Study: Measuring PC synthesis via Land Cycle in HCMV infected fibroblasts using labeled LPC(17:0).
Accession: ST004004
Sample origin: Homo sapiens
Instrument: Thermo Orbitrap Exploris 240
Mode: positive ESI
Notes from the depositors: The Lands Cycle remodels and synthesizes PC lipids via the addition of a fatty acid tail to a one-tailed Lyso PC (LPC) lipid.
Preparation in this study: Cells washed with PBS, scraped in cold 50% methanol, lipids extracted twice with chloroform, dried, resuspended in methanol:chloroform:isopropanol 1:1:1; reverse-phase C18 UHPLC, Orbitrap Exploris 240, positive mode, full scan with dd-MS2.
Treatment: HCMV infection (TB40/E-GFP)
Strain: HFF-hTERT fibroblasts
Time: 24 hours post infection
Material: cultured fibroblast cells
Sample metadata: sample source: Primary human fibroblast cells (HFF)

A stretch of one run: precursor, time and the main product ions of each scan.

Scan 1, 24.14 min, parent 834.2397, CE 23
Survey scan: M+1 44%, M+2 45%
peak_list:
  492.887: 100
  383.408: 94
  412.447: 92
  357.069: 92
  679.038: 88
  353.081: 84
  493.257: 83

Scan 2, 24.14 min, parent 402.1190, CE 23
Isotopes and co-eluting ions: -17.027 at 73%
peak_list:
  204.027: 100
  91.556: 98
  64.154: 97
  89.154: 97
  94.150: 94
  73.848: 89
  157.642: 85
  62.480: 85
  92.463: 79
  89.633: 79
  87.592: 75

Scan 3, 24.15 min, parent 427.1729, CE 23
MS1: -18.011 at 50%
peak_list:
  427.172: 100
  202.051: 25
  160.883: 22
  270.040: 21
  405.804: 21
  222.059: 20
  218.760: 19
  356.321: 19
  62.964: 19
  284.227: 18
  298.002: 18

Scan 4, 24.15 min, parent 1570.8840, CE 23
peak_list:
  167.434: 100
  347.583: 96
  1160.466: 94
  544.678: 89
  210.584: 89
  834.731: 87
  560.195: 84
  218.767: 84
  159.728: 83
  196.664: 79
  793.710: 78

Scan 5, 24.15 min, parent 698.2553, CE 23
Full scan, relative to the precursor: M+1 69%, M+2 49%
peak_list:
  80.948: 100
  333.227: 60
  553.029: 56
  301.337: 56
  302.939: 55
  667.368: 50

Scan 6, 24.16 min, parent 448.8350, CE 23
peak_list:
  202.066: 100
  79.514: 71
  312.859: 67
  137.540: 60
  92.216: 57
  201.176: 56
  293.623: 56
  50.233: 54
  55.797: 51
  83.692: 49

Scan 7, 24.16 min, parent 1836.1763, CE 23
peak_list:
  1738.559: 100
  174.690: 90
  280.523: 87
  572.339: 86
  184.749: 85
  299.866: 82
  531.385: 81
  607.660: 79

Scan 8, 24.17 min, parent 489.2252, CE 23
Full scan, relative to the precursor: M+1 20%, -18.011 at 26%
peak_list:
  489.226: 100
  94.943: 9
  272.990: 9
  53.991: 8
  82.091: 8
  246.984: 7

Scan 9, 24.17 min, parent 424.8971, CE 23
peak_list:
  172.116: 100
  357.808: 95
  104.022: 88
  115.900: 81
  103.075: 78
  219.219: 76
  69.902: 75
  280.695: 72

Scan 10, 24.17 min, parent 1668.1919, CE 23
peak_list:
  620.457: 100
  448.976: 96
  994.732: 96
  507.004: 94
  1640.067: 89
  1172.845: 88
  913.741: 85
  163.851: 83
  683.106: 82

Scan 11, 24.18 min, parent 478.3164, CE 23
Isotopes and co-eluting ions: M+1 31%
peak_list:
  51.235: 100
  352.350: 91
  89.021: 90
  150.556: 85
  70.682: 84
  111.443: 83
  65.423: 79
  155.418: 75
  113.738: 73
  52.449: 71
  60.142: 69

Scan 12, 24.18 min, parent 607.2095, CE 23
peak_list:
  157.665: 100
  152.570: 99
  297.004: 96
  266.359: 96
  284.674: 95
  122.192: 94
  72.921: 92
  87.190: 89
  284.694: 88
  91.357: 86

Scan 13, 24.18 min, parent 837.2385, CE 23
peak_list:
  202.089: 100
  107.967: 63
  214.772: 61
  542.529: 59
  216.853: 54
  134.093: 50
  229.139: 46

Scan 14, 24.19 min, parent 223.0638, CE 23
peak_list:
  223.064: 100
  52.320: 15
  79.372: 13
  65.116: 13
  73.481: 13
  92.713: 13
  164.552: 12
  67.687: 12
  82.621: 12
  50.005: 12
  51.608: 12

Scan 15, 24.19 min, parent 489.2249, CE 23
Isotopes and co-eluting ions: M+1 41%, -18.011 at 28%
peak_list:
  144.929: 100
  413.860: 92
  395.958: 92
  98.862: 91
  435.154: 89
  329.275: 86
  58.004: 86

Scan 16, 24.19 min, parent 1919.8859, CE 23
peak_list:
  323.476: 100
  383.121: 100
  1051.711: 93
  167.115: 84
  352.394: 81
  1029.230: 79
  172.021: 78
  304.888: 76

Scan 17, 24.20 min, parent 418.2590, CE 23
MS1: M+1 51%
peak_list:
  282.904: 100
  396.407: 97
  388.769: 89
  112.056: 85
  193.797: 77
  81.115: 75
  68.928: 68

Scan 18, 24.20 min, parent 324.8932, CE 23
peak_list:
  139.077: 100
  75.974: 99
  108.139: 98
  232.273: 94

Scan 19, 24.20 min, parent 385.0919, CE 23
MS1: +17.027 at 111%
peak_list:
  385.090: 100
  313.194: 12
  107.114: 11
  267.709: 11
  84.085: 11
  254.966: 11
  253.961: 10
  100.916: 10

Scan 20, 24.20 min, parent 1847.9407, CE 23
peak_list:
  1748.556: 100
  560.161: 77
  1769.342: 73
  390.020: 73
  1155.575: 70
  621.687: 68
  157.966: 64
  288.001: 61
  151.521: 59
  467.637: 59

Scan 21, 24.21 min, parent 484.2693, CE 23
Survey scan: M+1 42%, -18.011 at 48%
peak_list:
  484.275: 100
  148.801: 90
  398.036: 88
  448.658: 87
  146.300: 83
  165.511: 79
  138.605: 75
  57.311: 69
  78.202: 69
  86.660: 68
  59.515: 64

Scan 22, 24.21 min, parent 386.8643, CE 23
peak_list:
  189.181: 100
  85.044: 89
  83.070: 88
  161.038: 78
  256.121: 75
  136.998: 68

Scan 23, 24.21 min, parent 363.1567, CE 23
peak_list:
  363.155: 100
  233.055: 22
  156.825: 18
  117.037: 17
  58.910: 16

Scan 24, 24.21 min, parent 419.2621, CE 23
peak_list:
  394.759: 100
  146.941: 94
  195.012: 90
  54.936: 90
  216.814: 87
  213.994: 76

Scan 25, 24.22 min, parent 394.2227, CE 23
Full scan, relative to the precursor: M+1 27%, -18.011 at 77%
peak_list:
  158.044: 100
  89.041: 98
  92.967: 96

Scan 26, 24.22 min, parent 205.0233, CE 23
peak_list:
  205.024: 100
  88.978: 25
  66.047: 16
  100.020: 15
  73.067: 14
  55.069: 13

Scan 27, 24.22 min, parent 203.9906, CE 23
peak_list:
  203.991: 100
  88.978: 22
  162.954: 22

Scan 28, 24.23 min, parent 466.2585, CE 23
peak_list:
  209.579: 100
  250.270: 95
  65.885: 93
  196.779: 88
  105.790: 87
  121.215: 87
  66.143: 85
  112.825: 85
  188.301: 81
  173.294: 81
  71.732: 77
  151.244: 76

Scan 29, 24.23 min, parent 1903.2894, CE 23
peak_list:
  392.511: 100
  240.004: 93
  315.249: 89
  848.549: 78
  200.120: 77

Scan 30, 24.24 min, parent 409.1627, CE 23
peak_list:
  409.162: 100
  202.066: 57
  96.945: 29
  231.759: 27
  55.961: 25
  141.108: 25

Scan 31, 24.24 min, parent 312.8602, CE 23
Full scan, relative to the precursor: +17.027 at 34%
peak_list:
  182.902: 100
  312.860: 26
  202.089: 19
  294.359: 12
  89.076: 11
  51.962: 10

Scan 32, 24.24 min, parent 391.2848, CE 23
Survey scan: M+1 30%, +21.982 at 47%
peak_list:
  274.747: 100
  247.967: 99
  231.831: 92
  297.345: 92
  122.989: 91
  264.735: 89
  76.939: 88

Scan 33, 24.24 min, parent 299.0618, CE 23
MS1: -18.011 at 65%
peak_list:
  299.062: 100
  95.047: 63
  225.127: 57
  143.123: 47

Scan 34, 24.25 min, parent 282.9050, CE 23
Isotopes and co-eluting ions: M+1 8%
peak_list:
  153.098: 100
  55.892: 93
  51.065: 82

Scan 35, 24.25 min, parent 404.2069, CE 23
peak_list:
  353.945: 100
  253.167: 74
  119.005: 64
  321.671: 57
  120.044: 56

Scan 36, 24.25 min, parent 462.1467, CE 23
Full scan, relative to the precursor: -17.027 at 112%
peak_list:
  80.078: 100
  294.084: 97
  198.113: 96
  195.806: 94
  90.112: 91

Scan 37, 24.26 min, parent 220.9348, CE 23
peak_list:
  90.977: 100
  139.845: 35
  155.012: 30
  205.011: 30
  109.074: 29
  108.095: 26

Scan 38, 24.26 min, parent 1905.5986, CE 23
peak_list:
  162.462: 100
  1288.630: 98
  413.957: 96
  207.819: 95
  369.623: 93
  407.658: 92
  654.297: 89
  481.335: 89
  150.292: 82
  226.920: 80
  221.852: 78

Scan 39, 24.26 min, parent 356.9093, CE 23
peak_list:
  203.085: 100
  287.007: 36
  56.056: 17

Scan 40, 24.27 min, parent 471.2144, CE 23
peak_list:
  471.214: 100
  118.951: 25
  285.853: 24
  154.118: 23
  174.110: 22

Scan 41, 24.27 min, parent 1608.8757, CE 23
peak_list:
  1554.714: 100
  230.955: 92
  695.128: 89
  923.762: 89
  199.426: 81
  279.803: 80
  168.288: 79
  267.766: 76

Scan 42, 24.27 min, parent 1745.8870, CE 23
peak_list:
  1231.613: 100
  268.130: 89
  957.547: 83
  718.168: 79
  342.177: 79
  1629.642: 73
  297.547: 69
  157.160: 68
  172.418: 66
  217.927: 65
  205.070: 64
  862.629: 64
  188.196: 61
  172.604: 60

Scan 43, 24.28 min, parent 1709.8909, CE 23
peak_list:
  202.089: 100
  198.165: 63
  867.652: 60
  412.612: 52
  445.022: 52
  1348.719: 52
  724.735: 49
  298.236: 48

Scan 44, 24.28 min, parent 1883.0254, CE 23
peak_list:
  279.528: 100
  1835.055: 99
  199.824: 96
  535.456: 96
  213.329: 96
  211.138: 89

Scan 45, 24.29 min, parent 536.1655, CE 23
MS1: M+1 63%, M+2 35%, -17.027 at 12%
peak_list:
  299.063: 100
  415.038: 60
  281.053: 36
  245.018: 31
  99.851: 28
  132.051: 27

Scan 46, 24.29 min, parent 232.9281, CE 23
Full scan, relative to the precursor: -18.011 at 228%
peak_list:
  106.931: 100
  62.069: 88

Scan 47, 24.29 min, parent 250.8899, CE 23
peak_list:
  135.080: 100
  56.022: 53

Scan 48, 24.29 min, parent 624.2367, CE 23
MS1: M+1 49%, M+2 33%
peak_list:
  295.103: 100
  318.198: 81
  529.171: 80
  89.036: 79
  209.808: 76
  420.214: 74
  390.783: 73
  573.762: 70

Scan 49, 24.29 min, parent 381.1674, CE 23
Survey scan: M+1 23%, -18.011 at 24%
peak_list:
  381.167: 100
  312.860: 24
  141.939: 8
  237.838: 8
  79.933: 7
  106.867: 7
  250.890: 6
  271.786: 6
  238.761: 6

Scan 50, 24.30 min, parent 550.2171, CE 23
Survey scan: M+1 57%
peak_list:
  116.183: 100
  136.552: 98
  59.095: 97
  477.114: 96
  208.125: 94
  59.058: 85

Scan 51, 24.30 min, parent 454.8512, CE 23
peak_list:
  51.551: 100
  65.246: 100
  110.555: 97
  54.550: 86
  83.950: 86
  50.081: 82
